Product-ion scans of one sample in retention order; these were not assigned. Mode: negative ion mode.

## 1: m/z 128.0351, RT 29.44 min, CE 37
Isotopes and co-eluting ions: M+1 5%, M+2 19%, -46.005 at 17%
>70%: 128.0351 | 10-30%: 72.5538 71.4852 103.5474 | <10%: 94.0125

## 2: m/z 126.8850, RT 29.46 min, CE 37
>70%: 126.9051

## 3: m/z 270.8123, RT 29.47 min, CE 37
>70%: 126.9050 | <10%: 180.4890

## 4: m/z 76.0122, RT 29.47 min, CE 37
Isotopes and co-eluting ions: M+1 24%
>70%: 76.0122 | <10%: 70.4702 62.5595 56.4606 63.8427

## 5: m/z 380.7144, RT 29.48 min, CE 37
>70%: 126.9051 | 10-30%: 380.7151

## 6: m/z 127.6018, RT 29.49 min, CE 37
>70%: 117.1526 51.1054

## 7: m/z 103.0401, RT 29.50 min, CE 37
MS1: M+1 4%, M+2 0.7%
>70%: 59.0138 | 10-30%: 103.0400 | <10%: 82.8762

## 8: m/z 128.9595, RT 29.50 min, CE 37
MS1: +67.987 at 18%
>70%: 102.1248 103.8610 86.5246 80.1742

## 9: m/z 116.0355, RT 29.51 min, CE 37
>70%: 89.0147 | 10-30%: 72.7145 | <10%: 104.4132 98.8563 82.8020

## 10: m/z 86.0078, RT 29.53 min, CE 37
>70%: 86.0080 73.2098 80.8760

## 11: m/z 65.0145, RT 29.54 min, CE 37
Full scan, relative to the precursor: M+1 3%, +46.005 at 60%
>70%: 65.0145 | <10%: 63.3017

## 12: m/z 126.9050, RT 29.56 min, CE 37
>70%: 126.9050 | <10%: 127.0492

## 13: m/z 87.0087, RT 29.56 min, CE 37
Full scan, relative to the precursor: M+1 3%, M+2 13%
>70%: 77.0795 73.0420 68.8448 | 30-70%: 67.5579 57.2510

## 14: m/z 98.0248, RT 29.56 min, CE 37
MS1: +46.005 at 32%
>70%: 77.9752 | 30-70%: 58.3322 74.1990 58.8148

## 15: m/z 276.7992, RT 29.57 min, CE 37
>70%: 126.9051 276.7994

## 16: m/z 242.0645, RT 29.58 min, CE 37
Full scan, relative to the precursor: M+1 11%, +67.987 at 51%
>70%: 102.0562 | 30-70%: 174.0779 170.0438 | <10%: 62.9365

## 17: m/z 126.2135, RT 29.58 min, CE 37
>70%: 126.2166 | 30-70%: 58.6394 101.4387 101.0375

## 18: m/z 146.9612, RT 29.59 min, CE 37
>70%: 118.9659 | 30-70%: 101.9075 72.8902

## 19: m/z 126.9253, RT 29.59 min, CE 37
>70%: 126.9051

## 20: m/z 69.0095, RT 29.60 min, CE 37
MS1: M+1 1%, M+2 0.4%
>70%: 69.0095

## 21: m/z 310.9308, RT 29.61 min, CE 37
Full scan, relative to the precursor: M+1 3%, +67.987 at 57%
>70%: 174.9560 | 30-70%: 146.9611 | <10%: 54.9128 118.9667 74.0910

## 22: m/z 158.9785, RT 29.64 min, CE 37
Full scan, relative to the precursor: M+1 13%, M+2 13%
>70%: 130.9836 102.9888 | <10%: 143.0084 59.8931

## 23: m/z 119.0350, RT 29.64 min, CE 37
>70%: 119.0359 | 10-30%: 72.9930 57.1520 111.3756 103.5934 103.4834 97.7330 60.8409 51.7726

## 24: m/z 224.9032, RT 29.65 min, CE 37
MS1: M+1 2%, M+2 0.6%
>70%: 126.9051

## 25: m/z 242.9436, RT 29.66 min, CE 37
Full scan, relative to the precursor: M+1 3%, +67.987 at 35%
>70%: 174.9562 | 30-70%: 146.9613 | 10-30%: 118.9661

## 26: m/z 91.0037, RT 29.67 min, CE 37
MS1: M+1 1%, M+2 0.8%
>70%: 71.3566 | 10-30%: 56.3390 71.8296 64.5865

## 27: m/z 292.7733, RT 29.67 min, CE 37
>70%: 126.9051 | 30-70%: 292.7734

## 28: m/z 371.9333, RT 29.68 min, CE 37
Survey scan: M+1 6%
>70%: 126.9051

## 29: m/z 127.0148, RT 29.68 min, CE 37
>70%: 126.9051 | <10%: 127.0495

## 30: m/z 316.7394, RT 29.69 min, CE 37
>70%: 316.7395 | 10-30%: 126.9050 | <10%: 112.9857

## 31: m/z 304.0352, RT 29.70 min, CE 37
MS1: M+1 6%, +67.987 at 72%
>70%: 250.3081 79.6613 101.2845 148.8820 | 30-70%: 62.0084 86.4004

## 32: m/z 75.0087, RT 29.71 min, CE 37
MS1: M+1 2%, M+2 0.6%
>70%: 75.0088 | <10%: 72.9931

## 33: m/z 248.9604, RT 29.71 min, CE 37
>70%: 98.9491 | 10-30%: 126.9052 | <10%: 112.9857

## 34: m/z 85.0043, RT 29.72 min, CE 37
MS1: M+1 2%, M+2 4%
>70%: 85.0043 | <10%: 57.9932

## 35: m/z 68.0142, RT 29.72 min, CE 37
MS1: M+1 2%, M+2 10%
>70%: 68.0141 50.0033

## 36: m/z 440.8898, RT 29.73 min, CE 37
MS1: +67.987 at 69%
>70%: 174.9564 | 30-70%: 304.9137 146.9613 | 10-30%: 126.9053 | <10%: 395.6524 155.0945 253.7873

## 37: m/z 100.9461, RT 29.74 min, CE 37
>70%: 100.9460 | <10%: 84.9513

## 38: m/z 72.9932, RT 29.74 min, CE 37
>70%: 72.9931 | 10-30%: 51.2084 63.1422

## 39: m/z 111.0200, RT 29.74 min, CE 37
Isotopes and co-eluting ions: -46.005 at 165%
>70%: 111.0202 64.4634 104.6923 66.2160 55.1732 102.2200 62.8826

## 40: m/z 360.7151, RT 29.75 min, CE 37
>70%: 360.7166 126.9050 | <10%: 72.9565 171.0910

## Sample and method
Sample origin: Mus musculus
Acquired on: Thermo Q Exactive Plus Orbitrap
Study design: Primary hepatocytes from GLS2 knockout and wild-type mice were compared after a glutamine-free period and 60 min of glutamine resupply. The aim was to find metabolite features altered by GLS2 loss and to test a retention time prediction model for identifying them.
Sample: time: 60 min after glutamine; material: primary hepatocytes; treatment: 5 mM glutamine resupply after glutamine-free medium; genotype: GLS2 knockout; chromatography: Other; HILICpak VT50 2D column (150 mm x 2.0 mm, 5 µm particle size, Shodex, Japan)
Data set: GLS2KO vs WT mouse hepatocytes
Repository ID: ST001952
